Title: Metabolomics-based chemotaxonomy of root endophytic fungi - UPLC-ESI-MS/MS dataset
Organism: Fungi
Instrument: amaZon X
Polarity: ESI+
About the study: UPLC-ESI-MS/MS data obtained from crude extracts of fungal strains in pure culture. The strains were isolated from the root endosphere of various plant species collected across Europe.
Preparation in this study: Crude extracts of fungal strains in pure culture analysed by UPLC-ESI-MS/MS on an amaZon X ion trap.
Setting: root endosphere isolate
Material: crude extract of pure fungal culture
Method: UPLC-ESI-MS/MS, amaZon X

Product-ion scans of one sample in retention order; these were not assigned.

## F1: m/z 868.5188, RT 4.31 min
704.321 30,
705.478 32,
722.344 49,
850.482 999,
850.668 130,
851.444 585,
851.732 80,
852.211 36,
852.488 173,
866.461 134

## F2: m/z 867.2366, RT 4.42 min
396.081 341,
413.963 244,
414.135 222,
574.147 173,
704.378 651,
720.319 584,
721.332 999,
721.548 174,
722.406 934,
722.580 235,
723.382 694,
848.072 316,
850.482 493,
851.507 589

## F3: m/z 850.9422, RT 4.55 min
365.022 91,
396.136 174,
397.196 190,
516.178 108,
592.835 100,
704.389 999,
704.621 131,
705.356 896,
705.682 127,
706.460 295,
707.259 190,
707.552 87,
733.811 80,
773.616 81

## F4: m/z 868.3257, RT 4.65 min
398.180 39,
414.145 263,
415.101 54,
576.249 55,
720.509 32,
721.400 46,
722.393 999,
722.651 37,
723.391 570,
724.380 195,
866.479 425,
866.647 81

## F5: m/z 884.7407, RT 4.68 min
396.132 849,
412.134 350,
414.110 428,
704.372 524,
705.346 258,
722.341 361,
723.379 221,
738.390 699,
739.383 321,
740.373 203,
866.390 999,
866.635 274,
867.477 542,
868.438 246

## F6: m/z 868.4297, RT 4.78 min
378.064 77,
394.128 96,
398.182 135,
412.114 74,
414.146 110,
720.316 69,
722.408 575,
723.381 300,
724.373 173,
850.440 634,
850.650 153,
851.428 286,
852.512 127,
866.462 999

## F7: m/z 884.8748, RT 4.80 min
382.139 124,
396.138 140,
412.145 120,
414.171 133,
415.126 117,
704.405 366,
705.360 222,
722.258 120,
738.317 115,
852.369 192,
852.560 122,
866.507 999,
867.484 794,
868.411 133

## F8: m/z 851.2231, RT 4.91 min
364.150 364,
365.114 147,
378.088 94,
379.157 118,
380.173 242,
396.122 363,
397.115 146,
398.161 193,
704.394 999,
704.640 88,
705.351 784,
705.556 157,
706.385 883,
707.347 350

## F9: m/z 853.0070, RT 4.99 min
398.190 304,
399.188 146,
560.261 35,
706.447 999,
706.650 93,
707.401 794,
707.581 53,
708.403 235,
709.438 41,
850.704 49

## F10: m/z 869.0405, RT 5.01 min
366.039 78,
398.148 713,
399.168 247,
562.234 53,
706.413 999,
706.672 59,
707.383 582,
707.705 57,
708.452 189,
722.396 892,
722.579 51,
723.409 707,
724.450 115,
725.327 60

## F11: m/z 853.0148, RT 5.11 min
380.153 36,
398.174 282,
399.217 94,
560.325 37,
706.440 999,
706.649 140,
707.425 739,
708.415 236,
709.474 61

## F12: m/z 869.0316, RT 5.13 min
380.212 35,
398.197 253,
399.236 83,
560.299 42,
561.429 48,
706.438 936,
707.421 594,
708.477 170,
709.408 35,
722.448 999,
723.415 638,
723.688 61,
724.374 218,
724.575 82

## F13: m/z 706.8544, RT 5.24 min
380.210 47,
398.117 343,
399.177 133,
560.260 999,
561.255 385,
562.246 120

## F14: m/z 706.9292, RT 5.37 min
381.269 34,
398.153 314,
399.079 83,
558.241 33,
559.260 33,
560.280 999,
561.313 531,
562.256 69,
688.305 37,
705.330 65

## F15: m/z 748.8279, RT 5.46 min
351.866 278,
361.053 320,
398.167 432,
545.898 299,
560.200 992,
561.029 492,
561.255 504,
588.206 633,
588.370 725,
602.361 340,
603.383 373,
688.261 854,
688.499 999,
690.022 266

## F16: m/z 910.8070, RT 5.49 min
398.236 110,
706.395 168,
707.331 93,
748.424 211,
749.454 148,
750.403 54,
764.403 999,
764.595 67,
765.415 814,
766.426 246,
850.501 236,
851.483 240,
852.484 69,
908.622 370

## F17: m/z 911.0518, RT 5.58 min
380.184 71,
398.178 313,
399.211 237,
748.439 967,
749.447 997,
749.639 85,
750.465 258,
764.478 999,
765.463 884,
766.470 325,
767.398 69,
850.536 418,
851.523 511,
852.494 144

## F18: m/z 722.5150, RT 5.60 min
230.959 543,
378.117 212,
543.522 716,
559.099 259,
576.178 362,
634.210 173,
686.148 231,
690.409 560,
691.388 214,
693.230 536,
703.178 351,
704.392 999,
705.518 348,
706.420 493

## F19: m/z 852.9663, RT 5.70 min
380.144 32,
381.178 37,
398.157 348,
399.125 109,
399.315 48,
706.379 999,
706.765 38,
707.406 594,
708.336 132,
708.553 63,
709.421 74,
851.458 31

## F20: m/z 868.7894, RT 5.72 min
398.099 430,
399.118 481,
644.304 396,
705.272 327,
706.397 451,
707.301 366,
707.510 518,
722.320 944,
723.349 999,
724.401 529,
835.067 347,
836.308 363,
850.584 777,
851.514 300

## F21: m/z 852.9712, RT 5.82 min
380.097 84,
381.089 50,
398.182 221,
399.135 159,
530.165 83,
562.412 52,
690.203 85,
692.095 87,
692.306 80,
706.405 999,
706.664 132,
707.376 556,
707.632 69,
708.432 192

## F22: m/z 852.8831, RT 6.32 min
398.120 421,
489.147 70,
601.178 75,
616.023 75,
646.897 67,
692.272 59,
706.385 999,
707.350 545,
708.359 289,
708.585 121,
754.897 95,
762.460 63,
784.303 69,
786.815 59

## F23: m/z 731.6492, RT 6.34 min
390.960 249,
452.990 149,
522.834 200,
614.836 187,
634.366 143,
645.209 217,
671.223 999,
672.258 265,
681.950 264,
693.991 328,
712.203 322,
713.186 228,
714.305 165,
714.881 296

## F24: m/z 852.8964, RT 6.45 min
398.224 242,
404.991 80,
427.116 110,
560.185 79,
571.184 87,
690.192 118,
706.369 999,
707.332 788,
707.519 289,
708.361 393,
708.663 93,
762.373 154,
763.210 89,
833.058 82

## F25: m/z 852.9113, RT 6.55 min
398.079 437,
481.133 176,
586.116 112,
626.297 128,
706.296 999,
706.458 365,
707.274 664,
707.423 211,
708.341 251,
708.504 128,
761.928 112,
774.243 199,
833.054 139,
834.141 119

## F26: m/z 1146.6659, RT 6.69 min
351.954 87,
367.917 198,
386.881 47,
435.956 265,
540.092 88,
541.136 75,
598.196 130,
599.270 116,
599.712 117,
600.135 999,
601.083 422,
602.079 51,
663.211 64,
874.776 47

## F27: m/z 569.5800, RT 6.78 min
352.982 194,
508.100 72,
509.158 999,
510.114 410,
511.205 73

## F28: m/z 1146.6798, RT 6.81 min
351.955 130,
540.061 159,
599.648 133,
600.071 999,
660.127 228,
660.960 138,
710.241 132,
790.242 133,
850.546 169,
851.507 183,
958.448 144,
1059.709 178,
1128.533 148,
1129.835 149

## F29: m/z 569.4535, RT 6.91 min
354.021 38,
389.990 179,
397.178 55,
418.208 32,
454.991 64,
509.180 999,
510.143 358,
510.375 57,
523.864 40,
533.615 55,
549.616 76,
551.086 33,
554.122 126

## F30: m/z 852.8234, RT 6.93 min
398.075 224,
399.104 87,
599.326 155,
600.992 85,
602.053 85,
634.929 99,
654.959 115,
706.397 999,
707.445 399,
729.806 85,
752.305 106,
817.353 115,
833.292 174,
835.468 134

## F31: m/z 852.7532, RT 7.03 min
358.897 126,
381.897 120,
398.042 447,
706.388 999,
707.404 605,
708.330 119,
714.397 161,
715.336 101,
766.151 108,
770.022 140,
807.228 115,
825.367 146,
835.212 181,
836.115 106

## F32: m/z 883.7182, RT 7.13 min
333.055 71,
381.101 76,
411.021 278,
412.141 147,
413.168 77,
429.049 999,
430.058 339,
591.203 292,
591.350 79,
592.173 101,
737.343 125,
747.217 74,
863.965 69,
865.251 86

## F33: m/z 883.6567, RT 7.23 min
363.959 259,
407.037 232,
429.138 503,
530.092 310,
599.332 242,
600.280 757,
601.210 715,
644.103 999,
644.426 360,
645.155 575,
646.224 614,
838.234 368,
864.268 269,
865.236 499

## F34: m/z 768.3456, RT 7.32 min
359.928 141,
389.928 164,
442.147 165,
511.977 611,
527.877 135,
528.998 271,
530.135 999,
531.138 515,
534.009 130,
587.362 125,
634.241 135,
748.402 126,
749.269 263,
749.952 169

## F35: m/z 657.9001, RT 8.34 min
231.999 492,
282.926 330,
284.049 291,
450.973 271,
461.127 159,
511.199 419,
512.139 317,
513.747 214,
531.096 604,
611.367 187,
639.276 335,
639.476 150,
640.259 999,
641.240 269

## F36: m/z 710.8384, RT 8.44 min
380.091 108,
396.120 999,
397.138 286,
398.129 42,
538.337 280,
539.333 130

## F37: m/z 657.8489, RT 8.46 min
317.928 175,
347.178 185,
358.147 181,
361.928 404,
426.165 422,
444.066 366,
492.116 201,
586.303 265,
611.081 212,
621.366 233,
626.959 198,
639.260 990,
640.411 999,
655.553 491

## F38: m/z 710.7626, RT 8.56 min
262.304 136,
396.109 999,
397.031 102,
398.177 343,
426.003 171,
538.417 231,
568.013 138,
667.336 180,
676.397 206,
691.382 125,
692.320 192,
692.712 136,
693.316 206,
694.357 239

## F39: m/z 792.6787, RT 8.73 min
728.300 999,
729.224 417,
730.262 123

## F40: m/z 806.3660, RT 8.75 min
742.334 999,
743.275 446,
744.289 104

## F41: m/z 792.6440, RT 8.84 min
333.036 64,
504.337 41,
664.312 58,
703.773 52,
728.286 999,
729.288 509,
730.272 137,
734.945 36,
750.147 51,
752.323 99,
755.250 39,
774.265 40,
775.471 60,
776.399 72

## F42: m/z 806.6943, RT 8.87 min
494.061 70,
509.898 33,
620.115 33,
623.170 45,
650.148 37,
686.649 57,
741.003 37,
742.307 999,
743.293 399,
744.244 185,
753.336 42,
787.237 57,
789.125 38,
789.377 50

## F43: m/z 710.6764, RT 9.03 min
380.172 200,
381.131 124,
396.077 999,
397.152 269,
398.175 49,
508.311 520,
509.293 182

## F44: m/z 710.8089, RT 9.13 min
380.138 481,
396.063 999,
397.106 206,
430.838 196,
508.256 542,
509.392 168,
578.178 101,
610.290 101,
624.116 132,
628.212 146,
665.834 97,
676.241 102,
692.103 173,
693.392 215

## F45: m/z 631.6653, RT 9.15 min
318.018 431,
319.019 200,
332.993 159,
334.914 999,
335.939 235,
336.983 134,
349.070 121,
595.176 159,
595.401 117,
596.362 171,
612.219 138,
613.259 442,
614.156 183,
614.363 236

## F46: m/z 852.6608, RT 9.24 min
398.088 218,
415.047 129,
456.929 118,
556.193 106,
706.400 999,
707.406 615,
708.543 127,
780.375 137,
807.180 106,
818.583 101,
833.159 172,
833.541 101,
834.109 106,
835.413 187

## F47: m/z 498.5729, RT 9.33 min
235.997 185,
371.053 54,
396.866 34,
480.180 999,
481.160 204,
481.369 39,
482.131 58

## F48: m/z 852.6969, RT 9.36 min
398.088 389,
412.760 370,
494.106 387,
706.407 447,
707.375 550,
735.149 238,
742.208 321,
772.264 999,
823.242 227,
824.469 257,
833.319 350,
834.210 527,
835.232 330,
836.324 298

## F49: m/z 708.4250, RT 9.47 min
262.892 590,
349.928 273,
350.876 293,
413.016 799,
530.135 415,
533.033 290,
594.141 372,
677.243 657,
679.360 282,
680.259 864,
689.145 774,
690.401 999,
691.364 424,
706.393 581

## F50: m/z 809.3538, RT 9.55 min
348.925 294,
350.973 670,
402.057 999,
496.127 341,
512.951 347,
562.986 270,
647.234 215,
690.176 225,
763.555 405,
771.247 329,
789.299 378,
790.277 434,
791.152 290,
792.387 481

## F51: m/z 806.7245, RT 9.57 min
284.015 174,
383.976 548,
385.870 172,
401.964 999,
563.085 140,
645.228 392,
647.152 516,
648.091 131,
690.238 170,
718.324 139,
746.367 188,
770.307 131,
787.343 195,
789.244 159

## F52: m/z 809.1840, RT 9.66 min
401.952 999,
402.883 265,
478.290 710,
496.316 560,
559.088 249,
563.203 325,
629.866 271,
645.285 841,
647.123 341,
756.506 282,
774.616 310,
790.483 594,
791.383 697,
792.277 513

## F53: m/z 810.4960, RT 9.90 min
291.054 67,
400.109 999,
401.114 257,
496.172 62,
498.171 51,
647.095 53,
727.085 33,
751.322 42,
752.233 40,
791.353 56,
793.231 124,
793.477 199,
794.429 92,
808.390 44

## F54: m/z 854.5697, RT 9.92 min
291.089 220,
332.997 144,
335.024 157,
387.005 145,
396.127 157,
771.336 142,
774.346 123,
824.284 136,
835.537 122,
836.592 228,
836.964 171,
837.469 999,
838.311 382,
852.432 395

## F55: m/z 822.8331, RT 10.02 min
265.981 74,
383.990 605,
384.984 121,
399.977 320,
400.961 93,
402.022 74,
545.138 176,
561.144 263,
563.181 74,
645.249 367,
646.245 115,
661.209 999,
662.198 408,
663.245 599

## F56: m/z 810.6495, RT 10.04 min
400.113 345,
461.897 102,
480.222 690,
481.141 135,
498.197 999,
499.266 280,
556.117 133,
558.239 113,
648.178 126,
731.356 130,
791.269 254,
791.547 190,
792.313 136,
793.376 465

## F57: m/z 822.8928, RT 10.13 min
384.014 83,
399.981 118,
545.157 30,
561.074 53,
563.093 32,
603.218 38,
645.259 65,
661.206 268,
662.248 144,
663.254 179,
764.307 999,
765.255 464,
766.292 104

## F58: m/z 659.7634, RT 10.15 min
232.021 225,
282.963 83,
303.124 315,
304.113 113,
359.125 157,
377.115 157,
428.157 236,
495.216 129,
513.170 182,
514.290 76,
624.270 96,
641.318 319,
642.312 999,
643.334 382

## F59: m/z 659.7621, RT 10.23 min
213.987 89,
232.017 213,
282.903 104,
303.090 346,
359.168 199,
377.126 170,
428.074 222,
429.118 105,
495.207 152,
513.217 256,
624.312 88,
641.328 231,
642.327 999,
643.285 299

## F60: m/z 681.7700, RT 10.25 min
404.956 176,
534.270 153,
535.271 591,
536.220 257,
537.264 296,
553.247 839,
554.259 308,
555.274 575,
636.341 999,
637.336 375,
638.338 662,
664.303 876,
665.322 443,
666.335 529

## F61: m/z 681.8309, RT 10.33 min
469.141 115,
535.208 239,
536.156 120,
536.319 112,
537.171 365,
553.314 581,
554.233 242,
555.242 757,
636.301 999,
637.300 215,
638.339 790,
664.337 578,
665.388 313,
666.364 450

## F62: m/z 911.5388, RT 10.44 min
379.085 44,
459.559 51,
465.099 172,
466.108 95,
467.129 999,
468.084 288,
478.182 63,
498.236 59,
546.115 45,
712.285 41,
866.209 55,
892.559 89,
893.178 48,
895.458 71

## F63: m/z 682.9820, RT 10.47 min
405.897 76,
469.176 106,
539.271 104,
541.262 93,
553.213 238,
555.336 257,
636.240 177,
637.299 95,
638.398 177,
664.316 361,
665.441 88,
666.544 999,
666.730 176,
667.285 76

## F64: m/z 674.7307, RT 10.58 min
247.004 656,
297.982 141,
303.135 702,
304.144 136,
359.110 251,
377.169 260,
428.119 349,
495.225 186,
513.207 508,
514.216 178,
520.208 200,
638.314 157,
656.323 999,
657.317 308

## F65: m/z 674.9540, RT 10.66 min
247.014 826,
285.076 195,
297.913 294,
303.119 986,
377.150 337,
410.108 201,
428.139 444,
513.228 638,
514.156 222,
628.374 227,
630.319 233,
656.302 999,
657.285 655,
658.350 572

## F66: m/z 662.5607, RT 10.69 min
218.028 120,
236.022 34,
336.016 815,
337.025 186,
354.004 120,
449.094 294,
450.031 81,
549.187 999,
550.156 235,
551.163 55

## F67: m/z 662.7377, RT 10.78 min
218.009 114,
235.989 31,
322.040 39,
335.986 733,
337.003 105,
353.966 128,
449.061 326,
450.061 38,
451.088 34,
549.169 999,
550.178 231,
654.249 145,
655.294 78

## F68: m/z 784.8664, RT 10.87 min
234.036 46,
244.027 708,
245.002 127,
262.003 999,
263.021 115,
361.973 141,
495.065 82,
523.105 250,
524.077 66,
540.744 56,
541.056 170,
542.075 48,
623.223 73,
756.244 86

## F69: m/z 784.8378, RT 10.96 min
234.023 101,
244.013 629,
245.016 88,
262.008 999,
262.985 125,
362.017 132,
495.058 79,
523.118 293,
524.131 73,
541.043 299,
542.051 41,
623.250 108,
756.291 120,
757.354 41

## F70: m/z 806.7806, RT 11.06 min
265.992 111,
283.991 38,
384.034 699,
384.986 187,
386.013 39,
402.014 65,
545.140 362,
546.143 125,
547.138 37,
645.248 999,
646.195 398,
647.217 80

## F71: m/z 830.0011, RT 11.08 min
244.024 159,
262.021 194,
263.012 49,
523.118 37,
541.140 163,
542.051 40,
784.379 999,
785.262 439,
786.235 86

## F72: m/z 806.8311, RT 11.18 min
265.984 92,
383.990 688,
385.000 198,
402.026 60,
545.141 365,
546.120 100,
645.239 999,
646.231 342,
647.215 70

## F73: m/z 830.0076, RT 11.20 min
244.000 141,
262.007 167,
523.145 47,
541.098 145,
542.132 52,
750.301 57,
784.358 999,
785.294 423,
786.313 113

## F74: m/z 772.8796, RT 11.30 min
266.021 107,
350.057 242,
350.996 46,
383.989 687,
385.017 169,
402.029 47,
511.140 340,
512.157 88,
545.148 155,
611.235 999,
612.261 327,
613.232 58,
645.247 454,
646.194 145

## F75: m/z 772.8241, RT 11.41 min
266.001 115,
350.020 340,
351.035 68,
383.987 674,
384.986 197,
401.977 46,
511.134 313,
512.057 104,
545.122 150,
611.260 999,
612.197 320,
613.317 43,
645.229 408,
646.204 124

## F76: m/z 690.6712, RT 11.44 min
217.957 49,
231.991 130,
336.028 407,
337.020 77,
350.061 875,
351.041 168,
368.044 129,
463.102 305,
464.109 79,
477.109 146,
563.220 999,
564.196 248,
577.234 599,
578.234 125

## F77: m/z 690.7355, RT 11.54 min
218.037 84,
232.042 174,
336.017 459,
337.013 75,
350.035 898,
350.999 181,
368.011 98,
463.078 294,
464.088 59,
477.131 133,
563.213 999,
564.196 281,
577.200 603,
578.188 123

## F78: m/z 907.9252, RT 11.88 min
333.034 88,
465.097 999,
466.129 269,
467.109 124,
479.144 83,
481.132 340,
495.213 82,
627.370 114,
628.331 75,
651.333 86,
653.385 338,
826.384 74,
889.431 89,
890.525 91

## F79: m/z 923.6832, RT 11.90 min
465.105 372,
467.137 109,
478.147 186,
480.178 133,
481.105 999,
482.163 226,
496.181 437,
498.224 301,
512.190 107,
629.488 99,
639.334 106,
641.452 118,
669.417 118,
903.606 107

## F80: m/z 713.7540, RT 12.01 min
210.058 157,
227.955 39,
541.216 59,
640.288 54,
668.358 999,
669.288 256,
670.332 65

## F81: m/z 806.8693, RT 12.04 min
265.983 72,
283.963 32,
383.983 692,
384.983 194,
401.987 47,
545.100 336,
546.085 77,
645.229 999,
646.236 451,
647.233 57,
790.539 50

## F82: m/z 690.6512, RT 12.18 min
218.054 67,
232.003 137,
335.994 337,
337.032 70,
349.994 708,
350.991 161,
367.993 95,
463.063 243,
478.007 88,
563.177 999,
564.157 222,
577.196 647,
578.216 87,
646.393 527

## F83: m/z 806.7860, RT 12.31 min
265.935 107,
284.034 31,
383.990 660,
384.978 221,
402.992 33,
525.209 31,
545.092 278,
546.114 117,
645.243 999,
646.214 336,
647.258 91,
787.533 38,
788.396 48,
789.502 31

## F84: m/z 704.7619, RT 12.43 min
231.999 140,
250.022 40,
349.999 753,
351.007 182,
368.022 89,
477.103 245,
478.122 55,
577.227 999,
578.211 256,
579.198 42

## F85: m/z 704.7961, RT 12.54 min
232.018 133,
250.016 40,
350.016 967,
351.027 173,
368.018 102,
477.139 281,
478.069 42,
495.142 41,
577.209 999,
578.225 261,
579.263 32

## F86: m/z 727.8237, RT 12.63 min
210.044 149,
228.010 63,
455.080 34,
555.195 46,
682.358 999,
683.295 301,
684.336 70

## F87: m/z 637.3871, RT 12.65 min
311.207 59,
335.058 61,
357.046 136,
359.106 47,
379.084 39,
380.148 999,
381.142 139,
382.138 89,
449.018 48,
463.048 59,
553.160 39,
617.520 61,
618.274 68,
635.496 40

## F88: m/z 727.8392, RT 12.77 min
210.018 140,
210.991 41,
227.991 54,
455.128 46,
555.228 46,
682.351 999,
683.330 320,
684.402 55

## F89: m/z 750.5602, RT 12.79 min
280.131 52,
341.150 217,
552.308 68,
570.437 999,
571.417 321,
588.369 182,
589.371 48,
668.338 125,
669.293 69,
730.470 41,
731.507 31,
732.521 174

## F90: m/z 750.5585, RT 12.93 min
321.991 103,
435.053 86,
570.405 999,
571.345 448,
588.452 129,
591.147 87,
593.254 104,
668.317 280,
669.276 103,
713.517 140,
714.446 119,
732.447 423,
733.302 152,
748.451 280

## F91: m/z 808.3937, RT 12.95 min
383.921 226,
527.201 158,
545.098 60,
637.376 148,
638.341 79,
645.206 369,
646.210 218,
647.242 107,
664.278 69,
665.303 64,
678.425 58,
704.386 140,
790.454 79,
806.332 999
